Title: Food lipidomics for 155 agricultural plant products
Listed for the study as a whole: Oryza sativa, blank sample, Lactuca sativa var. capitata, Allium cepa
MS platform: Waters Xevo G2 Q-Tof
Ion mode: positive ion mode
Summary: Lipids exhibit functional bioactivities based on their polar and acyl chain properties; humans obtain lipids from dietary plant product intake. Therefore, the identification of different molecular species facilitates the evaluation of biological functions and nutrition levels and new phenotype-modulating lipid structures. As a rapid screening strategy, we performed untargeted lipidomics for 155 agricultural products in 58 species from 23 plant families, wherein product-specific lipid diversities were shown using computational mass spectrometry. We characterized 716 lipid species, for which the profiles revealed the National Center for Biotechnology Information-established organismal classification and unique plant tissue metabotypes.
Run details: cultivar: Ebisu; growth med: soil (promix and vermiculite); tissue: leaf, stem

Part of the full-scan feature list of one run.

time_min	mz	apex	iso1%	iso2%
6.84	892.516	6.1e2	-	-
6.84	870.650	4.6e2	-	-
6.84	898.677	4.6e2	-	-
6.84	552.524	4.4e2	-	-
6.84	910.723	3.5e2	-	-
6.84	1436.966	3.1e2	-	-
6.85	782.571	3.5e2	-	-
6.85	679.676	3.4e2	-	-
6.85	867.651	1.3e3	-	-
6.85	535.503	9.8e2	-	-
6.85	557.508	8.1e2	-	-
6.85	553.418	6.4e2	-	-
6.85	1465.977	5.1e2	-	-
6.85	907.263	4.5e2	-	-
6.85	856.514	3.9e2	-	-
6.86	924.691	7.0e2	-	-
6.86	886.616	5.2e2	-	-
6.86	901.520	4.1e2	-	-
6.87	1034.814	1.3e3	73	-
6.87	486.763	1.2e3	59	-
6.87	486.267	8.2e2	-	-
6.87	588.532	6.5e2	-	-
6.87	558.538	5.6e2	-	-
6.87	846.690	5.1e2	-	-
6.87	733.599	4.5e2	-	-
6.87	855.681	3.9e2	-	-
6.87	1460.925	3.2e2	-	-
6.88	972.518	1.3e3	54	16
6.88	970.514	8.7e2	-	-
6.88	924.677	6.0e2	-	-
6.88	971.532	6.0e2	-	-
6.88	589.532	5.4e2	-	-
6.90	188.959	1.1e3	-	-
6.90	831.700	7.0e2	-	-
6.90	714.497	4.1e2	-	-
6.90	392.293	4.1e2	-	-
6.90	573.487	3.8e2	-	-
6.90	209.086	3.7e2	-	-
6.90	568.431	3.3e2	-	-
6.91	813.656	1.1e3	-	-
6.91	600.556	9.7e2	-	-
6.91	830.721	8.2e2	-	-
6.91	147.927	7.2e2	-	-
6.91	1462.962	6.4e2	-	-
6.91	207.160	4.3e2	-	-
6.91	903.560	4.1e2	-	-
6.92	828.646	1.1e3	-	-
6.92	553.434	1.1e3	-	-
6.92	167.035	6.8e2	-	-
6.92	830.679	6.8e2	-	-
6.92	902.545	4.7e2	-	-
6.92	786.596	3.2e2	-	-
6.92	171.146	3.1e2	-	-
6.93	857.530	7.4e2	-	-
6.93	695.612	6.7e2	-	-
6.93	392.285	4.6e2	-	-
6.93	874.573	3.4e2	-	-
6.94	552.427	9.5e2	-	-
6.94	870.604	7.5e2	-	-
6.94	888.738	3.4e2	-	-
6.94	718.706	3.3e2	-	-
6.95	756.550	1.6e3	-	-
6.95	763.656	1.2e3	28	-
6.95	784.570	8.9e2	-	-
6.95	877.695	6.3e2	-	-
6.95	897.713	6.0e2	-	-
6.96	551.422	1.4e3	-	-
6.96	829.643	1.1e3	-	-
6.96	887.745	4.3e2	-	-
6.96	781.547	3.2e2	-	-
6.96	608.603	3.2e2	-	-
6.96	893.543	1.2e3	-	-
6.96	577.563	8.1e2	-	-
6.96	846.308	6.4e2	-	-
6.96	876.714	5.7e2	-	-
6.96	581.468	5.2e2	-	-
6.96	671.460	4.6e2	-	-
6.96	565.581	4.1e2	-	-
6.96	413.804	3.9e2	-	-
6.96	607.611	3.8e2	-	-
6.96	1060.864	3.8e2	-	-
6.96	1459.938	3.1e2	-	-
6.97	886.723	9.6e2	-	-
6.97	803.524	7.7e2	60	-
6.97	848.280	6.6e2	-	-
6.97	171.150	3.9e2	-	-
6.97	900.678	3.6e2	-	-
6.98	697.627	1.1e3	66	-
6.98	874.588	4.9e2	-	-
6.98	603.564	4.4e2	-	-
6.99	756.678	1.1e3	-	-
6.99	697.615	9.1e2	-	-
6.99	607.590	7.3e2	-	-
6.99	712.476	7.0e2	-	-
6.99	409.375	6.4e2	-	-
6.99	1010.863	4.6e2	-	-
6.99	779.540	4.4e2	-	-
6.99	792.587	3.9e2	-	-
6.99	780.570	3.7e2	-	-
6.99	679.624	3.7e2	-	-
7.00	582.598	1.0e3	-	-
7.00	598.616	8.8e2	-	-
7.00	785.583	5.9e2	-	-
7.00	579.571	4.5e2	-	-
7.00	680.622	4.1e2	-	-
7.00	846.279	3.7e2	-	-
7.01	893.532	1.3e3	72	-
7.01	619.616	9.9e2	-	-
7.01	747.602	8.9e2	-	-
7.01	636.636	8.3e2	-	-
7.01	1465.997	6.4e2	-	-
7.01	381.406	6.4e2	-	-
7.01	907.537	6.1e2	-	-
7.01	723.652	4.9e2	-	-
7.01	892.531	4.8e2	-	-
7.01	789.660	3.2e2	-	-
7.02	688.482	1.0e3	-	-
7.02	722.660	8.8e2	-	-
7.02	147.934	6.1e2	-	-
7.02	716.523	5.5e2	-	-
7.02	718.602	4.2e2	-	-
7.02	693.452	3.9e2	-	-
7.02	793.605	3.5e2	-	-
7.02	610.615	3.5e2	-	-
7.03	580.458	1.2e3	-	-
7.03	564.568	5.6e2	-	-
7.03	924.738	4.7e2	-	-
7.03	916.805	3.2e2	-	-
7.03	1010.812	1.0e3	-	-
7.03	596.482	7.2e2	-	-
7.03	656.668	4.3e2	-	-
7.03	724.692	3.6e2	-	-
7.03	443.369	3.5e2	-	-
7.03	689.506	3.1e2	-	-
7.04	531.505	6.1e2	-	-
7.04	917.782	4.3e2	-	-
7.04	1463.961	3.9e2	116	-
7.06	942.633	1.2e3	-	-
7.06	1011.832	7.1e2	-	-
7.06	711.455	5.0e2	-	-
7.06	789.700	4.2e2	-	-
7.06	410.384	3.8e2	-	-
7.07	888.758	1.6e3	57	-
7.07	826.666	1.1e3	-	-
7.07	829.653	9.5e2	-	-
7.07	147.931	9.4e2	-	-
7.07	580.466	8.5e2	-	-
7.07	712.494	5.0e2	-	-
7.07	759.557	3.1e2	-	-
7.09	828.640	1.6e3	-	-
7.09	817.614	1.6e3	-	-
7.09	778.625	1.4e3	-	-
7.09	928.733	8.3e2	-	-
7.09	833.585	7.2e2	-	-
7.09	905.517	6.2e2	-	-
7.09	780.634	5.2e2	-	-
7.09	263.128	5.0e2	-	-
7.09	671.462	4.2e2	-	-
7.09	870.650	4.0e2	-	-
7.09	573.481	3.6e2	-	-
7.11	860.540	1.5e3	-	-
7.11	811.644	8.7e2	-	-
7.11	552.423	5.6e2	-	-
7.11	895.545	5.0e2	-	-
7.11	689.478	3.9e2	-	-
7.15	749.627	1.6e3	-	-
7.15	861.532	1.6e3	-	-
7.15	752.632	1.1e3	-	-
7.15	960.768	8.8e2	-	-
7.15	690.506	8.0e2	-	-
7.15	780.687	5.0e2	-	-
7.15	966.773	4.6e2	-	-
7.15	892.547	4.1e2	-	-
7.15	912.638	4.0e2	-	-
7.15	1157.921	4.0e2	-	-
7.17	688.490	1.3e3	39	-
7.17	924.742	5.8e2	-	-
7.17	897.702	5.0e2	-	-
7.17	779.693	4.1e2	-	-
7.18	780.544	8.8e2	-	-
7.18	847.756	6.8e2	-	-
7.18	904.733	6.7e2	-	-
7.18	710.481	5.9e2	44	-
7.18	786.590	3.8e2	-	-
7.18	627.604	3.5e2	-	-
7.19	626.586	1.1e3	-	-
7.19	873.594	9.8e2	-	-
7.19	1036.836	8.5e2	68	-
7.19	853.708	7.5e2	-	-
7.19	710.457	6.5e2	-	-
7.19	952.744	5.9e2	-	-
7.19	898.662	5.6e2	-	-
7.19	892.515	4.3e2	-	-
7.19	980.788	3.6e2	-	-
7.19	855.713	3.2e2	-	-
7.19	170.130	1.0e3	-	-
7.19	852.714	8.5e2	-	-
7.19	821.598	5.1e2	-	-
7.19	786.600	4.2e2	-	-
7.19	392.291	3.2e2	-	-
7.20	748.677	9.6e2	-	-
7.20	766.662	9.0e2	-	-
7.20	820.611	5.1e2	-	-
7.20	298.272	4.7e2	-	-
7.21	602.564	3.2e2	-	-
7.22	698.663	1.3e3	53	-
7.22	820.593	8.4e2	-	-
7.22	893.545	7.3e2	-	-
7.22	852.694	5.1e2	-	-
7.22	784.585	4.8e2	-	-
7.22	1468.005	3.8e2	-	-
7.22	717.441	3.3e2	-	-
7.23	543.499	6.6e2	-	-
7.23	898.723	6.3e2	-	-
7.23	602.551	6.3e2	-	-
7.23	895.558	5.6e2	-	-
7.23	443.372	4.9e2	-	-
7.23	767.645	4.5e2	-	-
7.23	624.623	4.2e2	-	-
7.23	884.697	3.9e2	-	-
7.23	899.714	3.9e2	-	-
7.23	1037.851	3.5e2	-	-
7.23	780.576	3.1e2	-	-
7.24	764.672	1.7e3	-	-
7.24	873.574	9.9e2	-	-
7.24	543.487	3.8e2	-	-
7.24	1156.922	3.6e2	-	-
7.24	854.708	3.3e2	-	-
7.24	942.643	3.2e2	-	-
7.24	596.496	7.4e2	-	-
7.24	924.734	5.3e2	-	-
7.24	881.749	3.7e2	-	-
7.24	203.181	3.7e2	-	-
7.24	167.033	3.7e2	-	-
7.24	716.514	3.4e2	-	-
7.24	879.718	3.2e2	76	-
7.25	693.444	4.2e2	-	-
7.26	862.617	9.6e2	69	-
7.26	784.559	8.9e2	-	-
7.26	692.515	6.4e2	-	-
7.26	870.628	4.4e2	-	-
7.26	761.628	6.5e2	-	-
7.26	914.783	6.3e2	-	-
7.26	779.626	5.7e2	-	-
7.26	663.633	5.3e2	-	-
7.26	279.161	4.5e2	-	-
7.26	188.957	9.6e2	-	-
7.26	149.932	7.8e2	-	-
7.26	915.769	4.0e2	-	-
7.26	897.035	3.1e2	-	-
7.27	628.592	8.1e2	-	-
7.27	790.693	6.2e2	-	-
7.27	580.574	5.3e2	-	-
7.27	1467.031	4.9e2	-	-
7.27	338.336	4.8e2	-	-
7.27	762.616	4.7e2	-	-
7.27	881.708	4.0e2	-	-
7.27	1011.850	4.0e2	-	-
7.27	890.046	3.3e2	-	-
7.27	653.391	3.3e2	-	-
7.27	982.267	3.3e2	-	-
7.27	653.418	3.1e2	-	-
7.27	889.557	3.1e2	-	-
7.27	907.528	6.5e2	-	-
7.27	891.740	5.7e2	-	-
7.27	893.585	5.0e2	-	-
7.27	982.286	4.6e2	-	-
7.27	129.102	4.1e2	-	-
7.27	279.236	3.9e2	-	-
7.28	690.503	7.9e2	-	-
7.28	651.405	6.4e2	-	-
7.28	726.661	3.6e2	-	-
7.28	149.024	1.0e3	-	-
7.28	660.644	8.8e2	-	-
7.28	980.259	6.2e2	-	-
7.28	596.479	5.2e2	-	-
7.28	703.617	4.0e2	-	-
7.28	671.464	3.4e2	-	-
7.28	409.372	3.0e2	-	-
7.29	898.648	8.3e2	-	-
7.29	757.561	7.7e2	-	-
7.29	758.558	6.1e2	67	-
7.29	691.490	4.2e2	-	-
7.29	564.538	6.2e2	-	-
7.29	624.627	6.1e2	-	-
7.29	379.389	4.7e2	-	-
7.29	534.519	4.2e2	-	-
7.29	199.167	3.8e2	-	-
7.30	541.462	4.2e2	-	-
7.30	925.735	3.7e2	-	-
7.30	893.535	9.9e2	-	-
7.30	542.481	6.7e2	-	-
7.30	543.480	6.7e2	-	-
7.30	678.684	5.7e2	-	-
7.30	663.622	4.9e2	-	-
7.30	868.733	4.2e2	-	-
7.30	870.589	4.0e2	-	-
7.30	710.468	3.8e2	-	-
7.31	705.642	6.0e2	-	-
7.31	892.531	4.5e2	-	-
7.31	786.600	3.2e2	-	-
7.31	778.530	7.8e2	-	-
7.31	752.669	5.6e2	-	-
7.31	651.405	4.3e2	-	-
7.31	171.149	4.2e2	-	-
7.31	661.643	3.4e2	-	-
7.31	542.494	3.3e2	-	-
7.32	149.933	9.2e2	-	-
7.32	907.747	6.4e2	54	-
7.32	690.505	6.3e2	-	-
7.32	924.749	4.6e2	-	-
7.32	699.655	3.2e2	-	-
7.32	279.157	5.4e2	-	-
7.32	907.546	4.9e2	-	-
7.32	779.549	4.9e2	-	-
7.32	895.551	4.2e2	-	-
7.32	698.640	3.8e2	-	-
7.33	190.963	5.4e2	-	-
7.33	711.485	4.3e2	-	-
7.33	710.482	4.1e2	-	-
7.34	712.490	5.0e2	-	-
7.35	658.609	6.4e2	-	-
7.35	550.549	4.7e2	-	-
7.35	338.346	3.2e2	-	-
7.36	831.719	1.0e3	-	-
7.37	626.638	6.6e2	-	-
7.37	899.665	5.5e2	-	-
7.37	550.564	4.3e2	-	-
7.38	539.442	1.2e3	-	-
7.38	170.130	9.5e2	-	-
7.38	780.543	6.0e2	-	-
7.38	922.288	5.7e2	-	-
7.38	1025.832	5.5e2	-	-
7.38	627.655	4.7e2	-	-
7.38	1038.867	3.2e2	-	-
7.38	629.588	3.2e2	-	-
7.40	778.528	1.0e3	-	-
7.40	628.596	4.6e2	-	-
7.40	875.725	4.1e2	-	-
7.41	689.486	8.4e2	-	-
7.41	614.584	7.6e2	-	-
7.41	591.605	7.2e2	-	-
7.41	573.495	4.4e2	-	-
7.41	129.101	3.0e2	-	-
7.44	603.479	1.6e3	36	-
7.44	893.542	1.2e3	-	-
7.44	203.177	1.0e3	-	-
7.44	635.638	9.1e2	30	-
7.44	1235.944	9.0e2	-	-
7.44	758.567	8.0e2	-	-
7.44	710.474	7.2e2	-	-
7.44	898.696	6.7e2	-	-
7.44	1024.822	6.4e2	-	-
7.44	338.342	5.8e2	-	-
7.44	906.746	4.7e2	-	-
7.44	1024.858	4.2e2	-	-
7.46	766.714	1.7e3	-	-
7.46	170.128	9.1e2	-	-
7.46	877.601	7.8e2	-	-
7.46	803.652	7.5e2	-	-
7.46	643.338	7.1e2	26	102
7.46	391.341	7.0e2	-	-
7.46	842.584	4.3e2	-	-
7.46	652.672	3.3e2	-	-
7.48	756.547	1.3e3	-	-
7.48	781.696	7.6e2	-	-
7.48	716.499	5.5e2	-	-
7.48	1049.860	5.4e2	90	-
7.48	898.616	3.7e2	-	-
7.48	779.552	3.3e2	-	-
7.48	392.344	3.0e2	-	-
7.51	782.645	1.2e3	-	-
7.51	784.597	4.3e2	-	-
7.52	919.736	6.2e2	-	-
7.52	691.502	4.1e2	-	-
7.52	844.713	4.0e2	-	-
7.52	746.597	3.5e2	-	-
7.53	409.382	1.3e3	-	-
7.53	1009.837	1.3e3	54	-
7.53	843.732	1.2e3	-	-
7.53	690.517	7.8e2	-	-
7.53	712.501	5.6e2	-	-
7.53	758.676	5.0e2	-	-
7.53	543.497	4.9e2	-	-
7.53	392.293	3.8e2	-	-
7.53	666.626	3.2e2	-	-
7.54	778.537	9.8e2	44	-
7.54	808.725	7.8e2	-	-
7.54	712.473	7.0e2	52	-
7.54	714.505	5.9e2	-	-
7.54	613.556	5.5e2	-	-
7.54	710.456	5.4e2	-	-
7.54	457.390	4.7e2	-	-
7.54	784.547	4.6e2	-	-
7.54	693.455	3.5e2	-	-
7.54	786.603	3.2e2	-	-
7.55	391.333	1.3e3	-	-
7.55	747.604	7.7e2	-	-
7.55	973.804	4.9e2	-	-
7.55	759.568	4.8e2	-	-
